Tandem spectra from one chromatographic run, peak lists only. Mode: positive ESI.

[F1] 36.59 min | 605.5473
very strong: 605.5546 | strong: 265.2104	549.3151 | medium: 247.1820	267.1949	321.2377	531.5018 | weak: 135.0335	137.0648	149.0468	151.0789	249.2019	266.2241	341.2554

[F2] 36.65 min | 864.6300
very strong: 846.6395 | strong: 522.5148 | medium: 520.5345	521.5034	540.5504	679.6120 | weak: 728.6030

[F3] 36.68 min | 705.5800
very strong: 184.0025 | strong: 184.9914 | medium: 185.9890	687.5638

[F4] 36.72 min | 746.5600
very strong: 184.0255	362.2398 | strong: 185.0251 | medium: 186.0020	385.2539	388.2458	605.5374	728.4973 | weak: 359.2364

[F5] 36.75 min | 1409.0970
very strong: 703.5797	706.5363	889.6506 | medium: 704.5145	705.6143	717.6090	720.4998	887.6007	888.6571

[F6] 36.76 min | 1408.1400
very strong: 703.5994	704.5853	705.5733	887.6583	888.6593 | strong: 886.6073 | weak: 686.5703

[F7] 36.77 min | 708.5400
very strong: 184.0233 | strong: 185.0114 | medium: 186.0287	350.2274

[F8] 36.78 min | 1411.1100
very strong: 704.6063	706.5447	707.5529	890.6256	891.6387 | strong: 703.5778	705.6005	708.5428	889.6285 | medium: 721.5752 | weak: 686.6761

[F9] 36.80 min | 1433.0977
very strong: 703.5660	730.5357	913.5995 | medium: 744.5969 | weak: 717.7237

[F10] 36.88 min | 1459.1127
very strong: 703.5505	756.5307	939.6052 | medium: 770.5406

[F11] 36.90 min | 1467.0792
very strong: 703.5963	764.5764	947.6487 | strong: 706.5601	760.6689	761.6254 | medium: 707.5311	734.6718	762.6039	763.6925	778.6619	886.7654	945.7261	946.7994

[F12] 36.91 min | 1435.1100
very strong: 703.5905	732.5824	915.6418 | medium: 704.6137	731.5718	746.5909	914.7292

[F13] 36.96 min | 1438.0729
very strong: 706.5510	732.5736 | medium: 704.6744	720.6227	733.5564	734.6217	746.6683	889.6572	915.6705	917.7542 | weak: 707.6337	731.5952	918.7998	1379.0828

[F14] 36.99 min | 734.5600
very strong: 183.9936 | strong: 184.9935 | medium: 186.0002	376.2233

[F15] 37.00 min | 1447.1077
very strong: 703.5867	744.5658	927.6494 | medium: 706.6481	740.6881	741.5877	758.6926 | weak: 707.5922

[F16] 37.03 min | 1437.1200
very strong: 704.6002	733.5592	734.5601	916.6243	917.6168 | strong: 703.6302	705.6327	732.6166	915.6124 | medium: 706.5848	707.5203	718.6100	730.5712	731.5224

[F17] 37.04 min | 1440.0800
very strong: 706.5546	707.5311	708.5759	732.5513	733.5457	734.5590 | medium: 720.5129	721.5468	722.5369	746.5250	747.5602	748.6627	917.6853	1381.1191

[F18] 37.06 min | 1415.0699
very strong: 707.5394	708.5425 | strong: 706.5222	709.5366 | medium: 720.6166	721.5996	722.5509	723.5131	891.7260	1356.0531 | weak: 892.6505

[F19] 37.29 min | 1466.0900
very strong: 732.5917	733.5954	734.5992 | medium: 746.6640	747.6184	748.6309	760.6152	916.7496	1407.1219

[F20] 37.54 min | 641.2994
very strong: 267.2017	624.2126 | strong: 339.9605	584.3213 | medium: 585.3412

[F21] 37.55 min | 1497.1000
very strong: 732.5809	733.5645	764.5746	765.5823 | medium: 706.5515	746.6605	747.5859	778.6147	779.6718	790.5940	791.6555	916.7059	1438.1851 | weak: 915.6375

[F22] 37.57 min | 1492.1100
very strong: 732.5834	733.5748	758.5837	759.5972	760.6068 | strong: 734.5613 | medium: 746.5961	747.6132	748.6656	772.7058	773.6909	774.7194	943.6854	1433.0809

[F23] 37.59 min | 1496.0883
very strong: 732.5714	764.5792 | medium: 746.5865	778.5789	790.6508	915.6311	947.6309	1437.0419

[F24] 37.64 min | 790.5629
very strong: 605.5681 | strong: 184.0497 | medium: 649.5401

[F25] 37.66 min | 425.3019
very strong: 369.2109 | strong: 203.0878	257.0814	313.1443 | medium: 175.1065	233.1692	407.2904 | weak: 204.0875	369.8146

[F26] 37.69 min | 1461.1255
very strong: 703.5848	758.5718	941.6293 | medium: 729.5776	732.5410	772.6374	915.6165

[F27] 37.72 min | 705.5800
very strong: 184.0725 | strong: 185.0760 | medium: 186.0768

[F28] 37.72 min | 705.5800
very strong: 184.0685 | strong: 185.0694 | medium: 186.0844	687.5982

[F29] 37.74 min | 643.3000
very strong: 626.2601 | strong: 267.2068 | medium: 268.2252	269.2345	340.0427	342.0065	625.4417 | weak: 340.9873

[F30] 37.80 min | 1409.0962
very strong: 703.6101	706.5470	889.6309 | medium: 720.5763

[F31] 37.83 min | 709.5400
very strong: 183.9986 | strong: 184.9911	185.9977 | medium: 187.0463	625.4767

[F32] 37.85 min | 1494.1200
very strong: 733.5590	734.5859	735.6491	759.5752	760.5783	761.6102 | strong: 732.5426	758.5972	762.5988 | medium: 736.5736	773.7069	774.7392	775.6001	1435.1381

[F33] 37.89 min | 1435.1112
very strong: 703.5846	732.5728	915.6221 | medium: 746.5677

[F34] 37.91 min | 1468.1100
very strong: 733.6131	734.6086	735.6169 | strong: 732.6451	736.6266 | medium: 708.6561	747.6201	748.6600	749.6343	760.6456	765.6897	917.6619	918.6638	1409.2070

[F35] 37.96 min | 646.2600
very strong: 628.4043	629.4005 | strong: 268.1970	269.2793	270.2839	281.2564	589.4414	637.1564 | medium: 336.2760	342.0748	342.9931	344.0854	364.2808	627.5374

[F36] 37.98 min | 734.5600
very strong: 184.0318 | strong: 185.0324 | medium: 186.0136

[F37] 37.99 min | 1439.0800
very strong: 706.5490	707.5486	732.5544	733.5457 | medium: 720.6725	721.5426	746.6372	747.5955	915.7183	916.6456	1379.9944 | weak: 889.6693	890.7107

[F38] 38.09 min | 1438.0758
very strong: 706.5239	732.5620 | medium: 720.6129	746.5759	1379.0962 | weak: 733.5536	889.6339	915.6548

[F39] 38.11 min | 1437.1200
very strong: 704.6101	732.5754	733.5696	916.7004	917.6395 | strong: 703.5668	705.6531	734.6356	915.7455 | medium: 678.5657	719.4040	747.5698	748.5359	759.5240

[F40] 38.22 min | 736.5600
very strong: 184.0726 | strong: 185.0763	186.0771 | medium: 187.0807

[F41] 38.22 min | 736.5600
very strong: 183.9960 | strong: 184.9931	186.0070 | medium: 186.9885

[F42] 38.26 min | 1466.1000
very strong: 732.5452	733.5870	734.5687 | medium: 707.5494	746.6658	747.6380	748.5737	759.6284	916.6334	1407.0499 | weak: 708.6470	760.7009

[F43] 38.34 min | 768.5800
very strong: 184.0152 | strong: 185.0270	627.5537 | medium: 186.0254 | weak: 751.4301

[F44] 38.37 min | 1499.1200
very strong: 732.5831	733.5737	766.6015	767.5994 | medium: 746.6418	747.6274	780.5956	781.6395	915.7042	916.6372	1440.1785 | weak: 950.6810

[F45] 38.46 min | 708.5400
very strong: 184.0260 | strong: 185.0127 | medium: 185.9996	652.3728

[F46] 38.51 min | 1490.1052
very strong: 732.5747	758.5925 | medium: 746.5897	772.6064	1431.0988 | weak: 941.6636

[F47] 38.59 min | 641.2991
very strong: 267.2458	624.2553 | medium: 339.9925

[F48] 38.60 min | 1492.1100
very strong: 732.5713	733.5735	758.6619	759.5958	760.5901 | strong: 734.5808 | medium: 746.6729	747.6550	748.6074	772.6594	773.6045	774.6732	916.7806	1433.1635

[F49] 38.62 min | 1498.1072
very strong: 766.6191 | strong: 732.5830 | medium: 746.6192	780.6104	792.7109	915.5974	1439.1193

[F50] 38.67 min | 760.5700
very strong: 184.0252 | strong: 185.0173 | medium: 186.0066

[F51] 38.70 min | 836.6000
very strong: 184.0010	651.5383 | strong: 184.9861 | medium: 186.0674

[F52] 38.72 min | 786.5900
very strong: 183.9794 | strong: 184.9566	645.4862	743.4460 | medium: 185.9914

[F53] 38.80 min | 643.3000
very strong: 626.2084 | strong: 267.2339 | medium: 268.2418	340.0144	342.0149 | weak: 587.2564

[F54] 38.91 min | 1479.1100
very strong: 720.5674	721.5850	758.5819	759.5951 | medium: 732.6588	733.5649	734.6865	735.6522	746.6515	747.6853	760.6022	772.6910	773.7231	1420.1572

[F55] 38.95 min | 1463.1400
very strong: 705.6254	758.6232	941.6818 | medium: 772.6143 | weak: 759.6024

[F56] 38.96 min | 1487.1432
very strong: 705.6119	782.5839	965.6221 | medium: 784.5947	796.6802	967.6353 | weak: 703.6570

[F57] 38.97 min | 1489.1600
very strong: 705.6156	784.6095	967.6525 | strong: 783.6138	966.7922 | medium: 706.6335	707.5853	758.6293	759.6630	782.6583	797.7083	798.6494	965.6447	1430.1500

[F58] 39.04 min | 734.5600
very strong: 184.0364 | strong: 185.0292 | medium: 186.0364	350.2429

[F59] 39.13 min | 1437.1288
very strong: 705.6030	732.5523	915.6377 | medium: 746.5658 | weak: 719.7166	916.4285

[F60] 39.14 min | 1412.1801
very strong: 705.6215	706.6206	707.6171 | strong: 889.6758	890.6649 | medium: 720.5883	888.7004

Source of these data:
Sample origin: Homo sapiens
Instrument: LTQ Orbitrap Velos
Preparation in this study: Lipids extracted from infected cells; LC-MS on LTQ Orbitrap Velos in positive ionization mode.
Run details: method: lipidomics, positive ionization, LTQ Orbitrap Velos; dose: MOI 5; time: 60 h post-infection; strain: 2B4; treatment: icSARS-CoV delta ORF6 mutant infection; material: cells
Title: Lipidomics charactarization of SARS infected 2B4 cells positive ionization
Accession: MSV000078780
